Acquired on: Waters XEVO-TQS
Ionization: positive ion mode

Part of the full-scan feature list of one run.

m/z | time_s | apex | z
98.078 | 476 | 3.3e6 | -
148.927 | 477 | 5.6e6 | -
145.213 | 477 | 3.7e6 | -
141.114 | 477 | 3.3e6 | -
140.474 | 478 | 5.4e6 | -
622.940 | 478 | 4.0e6 | -
97.886 | 478 | 3.6e6 | -
166.538 | 478 | 3.4e6 | -
56.065 | 479 | 4.3e6 | -
122.030 | 479 | 4.2e6 | -
158.469 | 479 | 3.6e6 | -
182.356 | 479 | 3.5e6 | -
142.972 | 480 | 4.1e6 | -
199.902 | 480 | 4.1e6 | -
328.995 | 480 | 3.5e6 | -
123.951 | 481 | 4.9e6 | -
123.823 | 481 | 4.7e6 | -
148.543 | 481 | 3.9e6 | -
177.105 | 481 | 3.9e6 | -
142.908 | 481 | 3.8e6 | -
98.655 | 481 | 3.6e6 | -
157.445 | 481 | 3.5e6 | -
98.783 | 481 | 3.1e6 | -
183.381 | 482 | 4.2e6 | -
182.612 | 482 | 3.8e6 | -
176.656 | 482 | 3.0e6 | -
182.868 | 483 | 3.8e6 | -
329.123 | 483 | 3.4e6 | -
165.770 | 484 | 5.0e6 | -
144.829 | 484 | 4.7e6 | -
199.838 | 484 | 4.4e6 | -
299.412 | 484 | 3.8e6 | -
121.902 | 485 | 4.2e6 | -
283.020 | 485 | 3.4e6 | -
182.548 | 485 | 3.2e6 | -
56.193 | 486 | 3.9e6 | -
329.187 | 486 | 3.5e6 | -
143.164 | 486 | 3.3e6 | -
182.036 | 487 | 5.2e6 | -
667.307 | 487 | 4.3e6 | -
110.759 | 487 | 4.0e6 | -
128.434 | 487 | 3.5e6 | -
216.936 | 487 | 3.1e6 | -
56.257 | 488 | 5.7e6 | -
182.804 | 488 | 4.8e6 | -
98.975 | 488 | 4.2e6 | -
327.010 | 488 | 4.0e6 | -
165.578 | 489 | 5.0e6 | -
145.085 | 489 | 5.0e6 | -
99.103 | 489 | 4.7e6 | -
177.233 | 489 | 4.0e6 | -
122.286 | 489 | 3.2e6 | -
181.523 | 489 | 3.0e6 | -
177.169 | 490 | 5.0e6 | -
165.642 | 490 | 4.1e6 | -
122.094 | 490 | 4.0e6 | -
282.700 | 490 | 3.8e6 | -
199.390 | 490 | 3.3e6 | -
110.887 | 491 | 5.8e6 | -
110.951 | 491 | 5.8e6 | -
148.735 | 491 | 5.0e6 | -
166.666 | 491 | 4.8e6 | -
149.184 | 492 | 4.6e6 | -
115.946 | 492 | 4.5e6 | -
217.320 | 492 | 3.1e6 | -
124.015 | 493 | 4.1e6 | -
158.469 | 493 | 4.1e6 | -
200.030 | 493 | 3.8e6 | -
153.026 | 493 | 3.2e6 | -
710.137 | 494 | 5.4e6 | -
710.009 | 494 | 5.2e6 | -
145.149 | 494 | 4.0e6 | -
124.208 | 494 | 3.5e6 | -
329.315 | 494 | 3.5e6 | -
710.778 | 495 | 5.6e6 | -
710.714 | 495 | 5.1e6 | -
182.740 | 495 | 4.5e6 | -
143.036 | 495 | 4.2e6 | -
97.758 | 495 | 3.4e6 | -
149.248 | 495 | 3.2e6 | -
144.573 | 495 | 3.2e6 | -
144.893 | 496 | 5.0e6 | -
148.607 | 496 | 3.4e6 | -
157.445 | 496 | 3.0e6 | -
124.144 | 497 | 4.7e6 | -
111.079 | 497 | 4.7e6 | -
110.695 | 497 | 4.3e6 | -
159.174 | 497 | 4.0e6 | -
327.202 | 497 | 3.2e6 | -
98.911 | 497 | 3.1e6 | -
173.455 | 498 | 4.3e6 | -
182.932 | 498 | 4.1e6 | -
122.030 | 498 | 4.0e6 | -
199.390 | 498 | 4.0e6 | -
59.395 | 498 | 3.9e6 | -
176.977 | 498 | 3.8e6 | -
172.814 | 499 | 5.1e6 | -
177.297 | 499 | 4.6e6 | -
158.726 | 499 | 4.6e6 | -
166.602 | 499 | 4.0e6 | -
